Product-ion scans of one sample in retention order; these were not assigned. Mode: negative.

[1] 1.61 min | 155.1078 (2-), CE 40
MZ	Abund
57.0343	9.3
59.0136	12.2
66.0095	8.2
69.0345	3.8
71.0137	7.5
72.3086	3.1
73.0291	3.4
83.0502	7.0
84.0213	10.0
95.0503	57.0
98.0009	3.9
98.0369	5.1
109.0654	8.9
111.0452	17.2
111.0813	12.4
112.0526	4.1
113.0609	84.3
127.0765	13.8
137.0607	30.8
137.0974	7.8
155.1078	100.0
159.8788	3.1
182.1314	3.7
195.1389	14.3
209.1544	5.9
223.1697	6.5
225.8566	3.0
234.0278	3.3
304.2422	10.2

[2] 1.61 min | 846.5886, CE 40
MZ	Abund
60.9928	3.7
71.0136	4.6
78.9590	73.2
96.9697	3.5
125.0009	29.0
152.9958	14.3
163.0173	3.1
179.0114	7.3
278.2257	3.1
279.2331	100.0
279.2685	4.2
281.2498	16.0
283.2645	80.1
283.3003	3.7
293.2491	4.6
447.2880	11.8
699.5003	3.5
725.5141	18.2
726.5160	9.1
769.5629	6.5
784.5853	3.6

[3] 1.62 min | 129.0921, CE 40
MZ	Abund
54.9003	17.9
55.1418	18.4
90.2935	18.8
129.0925	100.0

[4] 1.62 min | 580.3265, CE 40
MZ	Abund
78.9590	100.0
96.9694	11.9
111.9570	5.1
122.9849	5.9
125.0008	21.6
143.9109	6.2
152.9958	75.9
179.0117	5.7
226.0436	11.9
226.0694	8.3
279.2335	87.9
304.2664	16.6
433.2366	81.3
459.2521	27.0
460.2597	10.5
503.2990	8.3
518.3201	9.1

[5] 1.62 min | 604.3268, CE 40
MZ	Abund
78.9590	100.0
125.0011	13.2
152.9961	84.2
174.1176	12.2
227.0890	38.9
303.2329	36.5
304.2485	26.7
415.8238	14.7
457.2351	53.1

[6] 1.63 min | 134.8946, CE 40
MZ	Abund
99.9256	3.7
134.8947	100.0

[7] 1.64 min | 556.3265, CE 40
MZ	Abund
78.9590	89.3
83.0792	4.3
96.9697	19.8
104.0103	5.9
109.9777	4.8
111.9566	5.3
122.9858	6.4
125.0010	26.6
150.8171	4.9
151.0168	6.4
152.9960	71.9
180.0196	19.9
237.0709	4.9
255.2329	100.0
255.2603	7.4
309.9018	5.4
320.2870	5.6
409.2356	68.3
435.2522	21.1
464.2799	8.3
494.3271	6.3

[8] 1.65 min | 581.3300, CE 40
MZ	Abund
69.8981	5.5
78.9591	100.0
96.9698	12.3
113.0600	5.6
125.0006	17.2
152.9957	60.3
153.9998	7.2
180.0196	7.1
225.0077	8.0
226.1276	11.7
226.1531	9.4
279.2335	29.9
280.2359	66.9
304.2483	16.6
342.9594	6.2
358.9936	11.4
413.1334	6.0
433.2333	17.4
434.2395	53.1
460.2583	18.1
504.3067	7.5
519.3298	6.8
555.4579	6.0

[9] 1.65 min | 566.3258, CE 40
MZ	Abund
59.0136	17.0
78.9590	94.1
96.9695	4.5
152.9961	17.5
168.0431	11.2
182.0592	6.0
224.0690	23.4
229.1965	3.8
238.0858	17.5
242.0808	8.9
256.0963	8.7
281.2496	3.8
283.2421	23.2
297.2589	18.7
304.2420	4.6
304.2752	3.1
327.2332	65.2
341.2035	5.4
341.2489	100.0
506.3186	4.1
566.3264	55.8

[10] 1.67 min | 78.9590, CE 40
MZ	Abund
55.8770	1.7
78.9590	100.0

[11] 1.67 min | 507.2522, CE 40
MZ	Abund
59.0135	14.9
78.9591	79.1
122.9850	12.9
132.8212	3.6
134.9851	9.0
152.9958	34.5
179.0113	26.7
197.0220	3.7
229.1963	4.3
268.9428	7.3
277.1784	4.2
279.2333	4.6
282.2516	9.1
282.9957	3.7
283.2431	34.2
284.9745	38.8
327.2334	100.0
432.2336	3.4
463.2285	6.6
507.2536	72.1

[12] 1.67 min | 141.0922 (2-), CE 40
MZ	Abund
62.6938	23.2
71.0139	25.1
71.7715	21.9
90.4719	23.1
91.0959	27.1
91.8162	22.6
115.5440	26.3
134.7768	22.1
141.0921	100.0
148.1172	23.7
157.9298	27.0
181.4244	23.0
195.1388	45.0
197.6894	27.4
269.3889	24.8

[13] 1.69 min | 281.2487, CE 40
MZ	Abund
70.3158	1.1
96.8764	0.5
114.8425	0.5
281.2488	100.0

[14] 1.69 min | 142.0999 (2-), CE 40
MZ	Abund
55.1359	9.1
71.0137	33.0
77.1962	9.4
78.9765	9.8
81.7323	10.6
106.2534	9.7
138.0958	11.4
142.0996	40.6
155.1078	20.8
156.4519	10.3
169.1233	36.5
183.1393	23.8
191.7818	9.3
197.1549	100.0
211.1699	14.9

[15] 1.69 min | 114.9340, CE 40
MZ	Abund
71.0503	4.1
97.9313	32.7
114.9341	100.0

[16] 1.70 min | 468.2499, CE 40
MZ	Abund
78.9590	100.0
96.9698	17.4
109.9780	3.6
111.9567	11.2
122.9854	5.1
125.0010	24.4
151.0172	4.0
151.9875	3.2
152.9961	14.4
180.0192	18.7
255.2332	39.4
269.2115	7.9
419.2556	3.4
435.2499	3.9
451.2459	5.0

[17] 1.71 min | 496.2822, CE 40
MZ	Abund
78.9590	100.0
96.9697	15.3
110.9850	3.4
111.9571	6.9
125.0009	33.1
137.0009	4.5
151.0168	3.2
152.9955	14.4
180.0194	13.0
181.0280	3.1
195.0074	4.3
255.2340	16.0
256.2362	19.5
257.2397	22.3
283.2645	34.0
297.2437	8.9
479.2765	5.1

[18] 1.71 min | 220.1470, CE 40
MZ	Abund
55.0362	1.2
55.0391	1.0
55.0444	0.9
148.0532	6.4
205.1235	28.0
220.1476	100.0

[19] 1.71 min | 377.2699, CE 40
MZ	Abund
78.9590	4.6
79.9573	2.3
152.9957	1.5
195.1396	3.5
235.0622	1.7
278.1168	4.7
284.9754	3.5
297.1146	1.2
358.9944	3.6
377.2706	100.0

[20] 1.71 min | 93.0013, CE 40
MZ	Abund
65.0396	100.0
73.0116	21.7
74.9908	90.1
76.9876	46.6
93.0016	28.4

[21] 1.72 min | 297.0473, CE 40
MZ	Abund
57.0344	3.1
59.0136	8.9
62.9639	2.7
74.9906	4.7
79.9573	5.1
80.9647	3.1
149.0095	68.5
183.0119	26.8
184.0206	4.3
223.0284	4.2
228.0786	3.8
235.2073	6.0
251.2380	3.4
253.2167	2.2
264.9849	33.7
279.1979	2.7
279.2331	2.4
281.0159	12.3
282.9958	3.1
297.0475	100.0

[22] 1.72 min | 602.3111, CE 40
MZ	Abund
51.0070	10.6
78.9590	100.0
96.9693	33.0
130.0333	10.7
152.9961	30.5
165.9689	10.4
228.9604	12.9
382.4715	12.5
443.0000	12.3
489.3615	13.4
505.4170	12.0

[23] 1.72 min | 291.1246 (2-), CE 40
MZ	Abund
53.7155	6.2
59.0136	17.8
73.0295	81.7
79.9574	8.6
85.0293	6.5
108.0059	5.3
113.5486	6.4
122.0609	9.6
134.0607	5.5
196.0560	5.5
211.0796	7.2
213.1040	17.5
225.1045	5.9
236.3877	5.9
237.1042	6.5
238.1113	9.4
241.1349	24.4
253.1349	100.0
254.1394	14.5
285.1243	55.3
286.1270	10.2
291.1252	11.2

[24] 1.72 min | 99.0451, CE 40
MZ	Abund
53.9662	4.0
57.0344	100.0
99.0451	44.9

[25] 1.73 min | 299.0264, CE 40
MZ	Abund
59.0135	1.9
149.0096	5.8
150.9888	29.0
152.9681	8.3
208.9766	8.9
225.0071	2.6
266.9632	22.5
281.0148	2.3
282.9953	63.1
299.0261	100.0

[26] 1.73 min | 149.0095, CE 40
MZ	Abund
52.9488	0.9
59.9669	1.1
74.9907	19.7
93.0014	5.3
97.0393	0.8
149.0095	100.0

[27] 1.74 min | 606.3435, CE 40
MZ	Abund
76.9116	20.6
78.9592	100.0
106.1410	22.0
152.9967	54.2
230.2641	41.9
306.2530	37.0
460.2571	54.2

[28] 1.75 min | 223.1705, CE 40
MZ	Abund
59.9669	7.9
74.9907	100.0
93.0013	15.3
149.0094	82.2
150.0089	4.1
206.9972	35.9
223.1704	56.4

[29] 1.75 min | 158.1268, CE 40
MZ	Abund
59.0135	1.7
130.0655	2.3
158.1269	100.0

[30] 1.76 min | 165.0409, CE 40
MZ	Abund
74.9907	10.8
91.0221	4.2
149.0095	100.0
165.0410	18.9

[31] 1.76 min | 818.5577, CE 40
MZ	Abund
60.9931	3.0
71.0139	4.1
78.9590	73.4
96.9697	3.8
125.0009	30.3
152.9958	11.9
163.0169	4.2
179.0117	7.1
255.2332	87.7
279.2331	100.0
279.2686	3.1
293.2494	5.1
419.2574	15.7
671.4694	3.2
697.4831	15.4
698.4908	8.8
741.5370	3.6
756.5521	6.2

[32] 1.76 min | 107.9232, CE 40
MZ	Abund
99.9258	100.0
100.9258	7.4

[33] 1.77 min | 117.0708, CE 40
MZ	Abund
99.9258	100.0

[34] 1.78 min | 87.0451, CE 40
MZ	Abund
67.4907	3.1
72.2649	3.4
77.2227	3.2
87.0451	100.0

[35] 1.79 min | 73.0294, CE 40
MZ	Abund
72.9930	1.1
73.0295	100.0

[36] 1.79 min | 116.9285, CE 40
MZ	Abund
100.9259	100.0

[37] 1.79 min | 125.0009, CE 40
MZ	Abund
59.7137	14.7
78.9590	100.0
89.4711	13.0
91.1940	14.9
116.2038	13.8

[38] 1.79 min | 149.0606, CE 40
MZ	Abund
50.0156	5.6
74.9908	100.0
93.0013	23.1
95.0174	5.7
133.0663	5.3
149.0608	22.8

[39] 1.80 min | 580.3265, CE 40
MZ	Abund
56.0029	7.7
78.0383	7.2
78.9590	100.0
96.9690	10.2
102.8542	7.2
125.0010	21.8
152.9957	81.8
154.0685	6.2
180.0193	9.8
199.2151	7.5
226.1398	8.5
227.0841	15.7
227.1067	9.9
237.2196	7.7
279.2334	80.3
293.2504	11.5
304.2606	17.9
433.2358	77.2
459.2514	29.3
460.2601	12.2

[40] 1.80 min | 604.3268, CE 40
MZ	Abund
78.9591	98.5
125.0006	15.3
152.9963	100.0
226.8473	19.0
271.9554	9.0
303.2331	50.4
304.2433	22.4
304.2772	12.2
380.3147	13.0
457.2375	61.9
466.5081	11.7
483.2498	33.3
578.9517	11.5

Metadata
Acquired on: Thermo Q Exactive HF-X Orbitrap
This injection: method: negative ion data-dependent MS/MS; run type: pooled QC; material: Blood (serum); chromatography: HILIC; SeQuant ZIC- pHILIC (150 x 2.1mm,5um)
Project: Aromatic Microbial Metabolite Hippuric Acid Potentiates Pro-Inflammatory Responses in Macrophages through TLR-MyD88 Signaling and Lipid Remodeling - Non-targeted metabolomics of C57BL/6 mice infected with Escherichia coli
